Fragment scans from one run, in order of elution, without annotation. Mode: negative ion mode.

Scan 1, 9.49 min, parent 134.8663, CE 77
DOMINANT at m/z 134.866.
TRACE at m/z 46.829 / 54.455.

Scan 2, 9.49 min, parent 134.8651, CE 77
DOMINANT at m/z 134.866.
TRACE at m/z 51.018 / 73.036 / 115.095.

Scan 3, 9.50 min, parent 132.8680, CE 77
DOMINANT at m/z 132.868.
TRACE at m/z 45.831 / 47.537 / 62.105.

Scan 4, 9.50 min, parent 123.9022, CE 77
DOMINANT at m/z 123.902.
TRACE at m/z 41.447 / 45.498 / 57.552 / 68.472 / 71.483 / 119.011.

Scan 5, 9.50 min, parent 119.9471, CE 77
DOMINANT at m/z 61.988.
MINOR at m/z 44.920 / 77.970.

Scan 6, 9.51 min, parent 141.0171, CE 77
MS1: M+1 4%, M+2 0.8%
DOMINANT at m/z 59.014.

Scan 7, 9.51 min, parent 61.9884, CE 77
DOMINANT at m/z 61.988.
MINOR at m/z 45.994.

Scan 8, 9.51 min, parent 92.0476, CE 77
DOMINANT at m/z 92.048.
MINOR at m/z 65.015 / 72.066.

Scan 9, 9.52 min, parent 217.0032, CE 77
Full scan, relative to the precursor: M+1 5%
DOMINANT at m/z 59.014.
MAJOR at m/z 174.993.
MINOR at m/z 49.691 / 54.141 / 56.042 / 210.510.

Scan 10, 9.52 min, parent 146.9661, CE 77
DOMINANT at m/z 61.988.
TRACE at m/z 45.994.

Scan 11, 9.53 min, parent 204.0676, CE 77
DOMINANT at m/z 76.032 / 122.065.
MINOR at m/z 111.909.

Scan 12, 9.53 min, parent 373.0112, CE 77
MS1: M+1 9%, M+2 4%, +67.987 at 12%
DOMINANT at m/z 59.014 / 127.002.
MAJOR at m/z 55.481 / 58.329 / 74.454 / 130.286 / 141.017 / 206.613 / 212.643.

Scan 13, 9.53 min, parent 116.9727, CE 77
DOMINANT at m/z 99.926.
MAJOR at m/z 41.393 / 48.143 / 51.211 / 74.393 / 79.162 / 83.633 / 92.319.

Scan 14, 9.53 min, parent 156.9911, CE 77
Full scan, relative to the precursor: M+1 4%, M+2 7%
DOMINANT at m/z 59.014.
MINOR at m/z 112.923.
TRACE at m/z 124.829.

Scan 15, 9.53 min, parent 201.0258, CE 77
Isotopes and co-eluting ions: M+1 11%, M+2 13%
DOMINANT at m/z 59.014.
MINOR at m/z 157.036 / 201.026.

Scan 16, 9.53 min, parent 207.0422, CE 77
DOMINANT at m/z 61.988.
MINOR at m/z 76.032 / 122.065.
TRACE at m/z 75.106.

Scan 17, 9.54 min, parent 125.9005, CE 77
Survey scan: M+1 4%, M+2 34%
DOMINANT at m/z 125.900.
TRACE at m/z 48.610 / 53.323 / 71.929 / 87.601.

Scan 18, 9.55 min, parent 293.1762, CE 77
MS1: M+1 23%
DOMINANT at m/z 220.148 / 221.155 / 236.106.
MINOR at m/z 67.484 / 88.808 / 97.253 / 144.310.

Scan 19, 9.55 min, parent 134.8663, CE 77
DOMINANT at m/z 134.866.
TRACE at m/z 43.030 / 70.100 / 97.994 / 100.097 / 115.933.

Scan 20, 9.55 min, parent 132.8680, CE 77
DOMINANT at m/z 132.868.
TRACE at m/z 51.348 / 52.834 / 56.528 / 77.378 / 83.858 / 85.759 / 87.682 / 113.357 / 119.444.

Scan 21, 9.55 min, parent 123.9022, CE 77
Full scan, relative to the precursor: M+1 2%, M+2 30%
DOMINANT at m/z 123.902.
TRACE at m/z 53.646 / 54.592 / 71.970 / 101.102 / 115.303.

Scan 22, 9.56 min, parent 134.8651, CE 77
DOMINANT at m/z 134.866.
TRACE at m/z 51.061 / 69.423 / 89.021.

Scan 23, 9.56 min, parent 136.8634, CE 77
DOMINANT at m/z 136.863.
MINOR at m/z 76.970.
TRACE at m/z 81.906 / 81.919 / 128.978.

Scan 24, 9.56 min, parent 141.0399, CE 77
DOMINANT at m/z 59.014.

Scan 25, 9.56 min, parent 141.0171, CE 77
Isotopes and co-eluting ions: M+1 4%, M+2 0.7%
DOMINANT at m/z 59.014.

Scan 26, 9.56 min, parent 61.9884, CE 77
DOMINANT at m/z 61.988.
MINOR at m/z 45.994.

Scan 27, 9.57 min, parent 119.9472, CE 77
DOMINANT at m/z 61.988.
MINOR at m/z 45.994 / 70.080 / 119.948.

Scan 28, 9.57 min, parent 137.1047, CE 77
DOMINANT at m/z 137.105.
MINOR at m/z 83.533 / 94.981 / 110.757 / 113.561 / 125.431.

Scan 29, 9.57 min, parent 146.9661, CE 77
DOMINANT at m/z 61.988.
TRACE at m/z 45.994.

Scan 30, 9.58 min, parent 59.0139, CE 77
DOMINANT at m/z 59.014.
MAJOR at m/z 44.969.

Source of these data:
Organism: Escherichia coli
Mass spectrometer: Thermo Orbitrap Exploris 240
Strain: clinical isolate
Treatment: untreated growth control
Time: 4 h
Material: bacterial cell pellet
Data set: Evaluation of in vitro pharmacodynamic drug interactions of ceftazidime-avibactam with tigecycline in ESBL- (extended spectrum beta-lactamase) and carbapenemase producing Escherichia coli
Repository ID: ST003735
